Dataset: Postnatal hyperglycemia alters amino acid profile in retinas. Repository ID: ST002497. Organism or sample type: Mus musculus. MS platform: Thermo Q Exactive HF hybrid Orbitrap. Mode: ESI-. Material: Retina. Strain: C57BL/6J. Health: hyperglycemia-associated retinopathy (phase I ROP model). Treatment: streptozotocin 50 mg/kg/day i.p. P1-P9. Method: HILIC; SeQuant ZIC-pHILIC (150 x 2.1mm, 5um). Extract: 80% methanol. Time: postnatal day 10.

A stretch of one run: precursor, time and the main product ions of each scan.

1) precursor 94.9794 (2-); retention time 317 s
76.969|1000 / 94.980|298 / 82.061|14 / 59.876|14 / 68.248|12 / 55.981|11 / 64.271|11 / 60.568|10

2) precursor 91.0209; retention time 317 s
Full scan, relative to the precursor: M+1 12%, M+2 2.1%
74.990|1000 / 59.966|120 / 91.021|83 / 50.003|75 / 75.961|67

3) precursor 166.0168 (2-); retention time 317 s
166.017|1000 / 79.956|592 / 80.964|30 / 100.565|6 / 88.736|6

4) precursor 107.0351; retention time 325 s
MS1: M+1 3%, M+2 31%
65.013|1000 / 107.035|945 / 66.009|55 / 79.354|18 / 70.310|16 / 51.110|15 / 50.343|15 / 99.182|15 / 57.290|14

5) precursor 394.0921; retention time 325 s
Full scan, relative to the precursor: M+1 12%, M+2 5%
166.017|1000 / 79.956|236 / 212.270|235 / 279.334|21 / 80.964|20

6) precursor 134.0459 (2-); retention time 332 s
134.046|1000 / 107.035|268 / 92.024|73 / 65.013|19 / 68.024|11

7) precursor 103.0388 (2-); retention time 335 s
57.033|1000 / 103.039|728 / 112.396|62 / 54.032|61 / 76.330|61 / 107.562|56

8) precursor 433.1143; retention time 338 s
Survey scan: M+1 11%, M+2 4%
166.017|1000 / 79.956|304 / 211.904|161 / 211.930|138 / 265.253|20 / 80.964|19 / 140.043|17

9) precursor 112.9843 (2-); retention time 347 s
68.995|1000 / 133.887|46 / 123.359|29 / 66.224|28

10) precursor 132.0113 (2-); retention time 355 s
91.029|1000 / 67.029|684 / 65.013|262 / 143.970|213 / 135.640|209 / 135.183|201 / 52.193|194 / 106.556|188 / 56.773|175 / 105.045|170 / 60.624|170

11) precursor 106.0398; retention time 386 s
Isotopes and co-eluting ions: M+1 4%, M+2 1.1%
106.040|1000 / 65.013|210 / 64.018|166 / 92.876|25 / 103.864|25

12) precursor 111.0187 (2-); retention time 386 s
111.019|1000 / 100.566|63 / 98.558|52 / 78.873|51 / 67.519|46 / 87.781|42

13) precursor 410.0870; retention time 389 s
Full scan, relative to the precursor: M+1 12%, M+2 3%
166.017|1000 / 79.956|255 / 213.113|102 / 106.980|61 / 213.088|41 / 80.964|29 / 124.006|22 / 187.000|13

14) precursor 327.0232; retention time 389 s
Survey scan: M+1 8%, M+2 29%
82.953|1000 / 213.088|171 / 265.044|48 / 213.112|26 / 66.958|23 / 178.022|20 / 281.200|17 / 218.187|17 / 209.760|16 / 246.767|16 / 112.849|15 / 110.074|13

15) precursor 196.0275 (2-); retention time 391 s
196.028|1000 / 79.956|292 / 124.006|219 / 152.001|125 / 106.980|73 / 216.146|64 / 80.964|56 / 134.774|14 / 115.440|13 / 74.316|13 / 157.126|13 / 123.316|12 / 74.250|12 / 116.141|12 / 154.902|11

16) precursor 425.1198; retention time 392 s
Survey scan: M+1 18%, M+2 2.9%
181.050|1000 / 211.996|78 / 163.039|71 / 135.044|58 / 211.971|52 / 425.121|48 / 119.049|39 / 134.036|34 / 72.992|33 / 243.061|19 / 111.019|12 / 186.993|12

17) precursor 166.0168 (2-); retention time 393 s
166.017|1000 / 79.956|497 / 106.980|107 / 80.964|53 / 124.006|40 / 102.055|25 / 100.039|16 / 58.029|7

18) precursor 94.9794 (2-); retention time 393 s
76.969|1000 / 94.979|258 / 69.811|11 / 71.324|10

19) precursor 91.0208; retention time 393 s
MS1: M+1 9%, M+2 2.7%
74.990|1000 / 59.966|152 / 91.021|97 / 75.961|60 / 50.002|40 / 63.004|26

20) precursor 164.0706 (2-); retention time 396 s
147.044|1000 / 164.071|607 / 72.008|232 / 115.440|26 / 177.121|23 / 58.578|20 / 132.251|19 / 76.451|19

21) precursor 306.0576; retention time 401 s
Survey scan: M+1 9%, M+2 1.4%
61.987|1000 / 213.404|103 / 213.430|53 / 157.137|15 / 248.936|15 / 60.285|15 / 86.195|14 / 51.310|14 / 65.354|13 / 84.412|12

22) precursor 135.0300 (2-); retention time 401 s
92.024|1000 / 135.030|877 / 65.013|132 / 66.008|52 / 133.014|45 / 55.052|24 / 58.242|23 / 59.076|23 / 80.270|23 / 100.564|21 / 76.791|17

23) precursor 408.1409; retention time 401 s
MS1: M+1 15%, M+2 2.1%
243.062|1000 / 164.071|480 / 212.150|190 / 200.056|167 / 110.024|105 / 164.035|69 / 111.019|50 / 212.125|48 / 147.044|47 / 72.008|44 / 152.034|40 / 153.030|39 / 408.141|37 / 82.028|35 / 221.001|18 / 66.033|16 / 381.336|16 / 190.918|15 / 52.951|15 / 120.044|15

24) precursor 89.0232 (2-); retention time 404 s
89.023|1000 / 71.013|52 / 55.987|31 / 50.229|31 / 55.990|29

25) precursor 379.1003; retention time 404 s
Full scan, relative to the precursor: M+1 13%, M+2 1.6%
135.030|1000 / 92.024|229 / 243.062|68 / 65.013|53 / 217.860|46 / 66.008|18 / 287.075|13 / 346.267|13 / 67.941|11

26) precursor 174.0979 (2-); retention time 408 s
156.074|1000 / 174.098|740 / 75.012|263 / 122.813|22 / 65.388|20

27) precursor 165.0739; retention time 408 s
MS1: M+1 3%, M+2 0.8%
148.047|1000 / 165.074|770 / 72.008|221 / 147.045|58 / 157.131|42 / 73.011|39

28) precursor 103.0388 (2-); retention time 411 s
59.013|1000 / 103.039|108 / 52.954|56 / 67.075|47 / 92.129|46

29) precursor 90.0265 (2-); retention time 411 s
90.027|1000 / 68.788|69 / 99.320|63 / 59.978|56 / 66.092|55 / 56.912|52

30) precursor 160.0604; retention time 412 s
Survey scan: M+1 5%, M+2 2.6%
74.024|1000 / 116.034|356 / 98.024|228 / 70.029|206 / 160.061|77 / 98.060|34

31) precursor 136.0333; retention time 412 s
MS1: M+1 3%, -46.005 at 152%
136.034|1000 / 93.027|865 / 92.024|312 / 93.021|189 / 66.017|129 / 65.013|100 / 52.914|29

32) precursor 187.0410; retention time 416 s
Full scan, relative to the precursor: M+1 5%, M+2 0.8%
187.041|1000 / 115.020|390 / 71.013|20

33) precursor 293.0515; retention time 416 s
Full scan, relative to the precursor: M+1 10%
135.030|1000 / 92.024|245 / 65.013|37 / 293.052|36

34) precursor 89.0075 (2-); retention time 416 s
71.013|1000 / 87.008|680 / 82.871|150 / 96.382|147

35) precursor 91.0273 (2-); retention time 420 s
74.990|1000 / 93.000|446 / 91.028|265 / 59.013|182 / 59.966|109 / 75.961|50 / 73.761|27 / 88.209|27 / 96.751|25 / 57.247|24 / 72.992|24

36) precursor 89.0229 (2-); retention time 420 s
89.023|1000 / 71.013|57 / 87.007|28 / 104.210|10 / 78.236|9 / 100.768|8 / 99.800|8 / 68.153|8 / 60.945|8 / 64.796|8

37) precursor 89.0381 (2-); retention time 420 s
71.013|1000 / 87.008|676 / 77.045|169

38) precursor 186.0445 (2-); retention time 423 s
186.045|1000 / 114.023|296 / 71.013|15 / 121.051|7 / 56.549|6 / 88.388|6 / 71.842|5 / 136.418|5 / 174.156|5 / 60.692|5

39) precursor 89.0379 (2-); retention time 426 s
71.013|1000 / 87.008|505 / 66.707|215 / 66.703|184 / 100.975|184 / 82.664|174

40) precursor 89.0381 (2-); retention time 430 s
71.013|1000 / 87.008|612 / 60.962|207
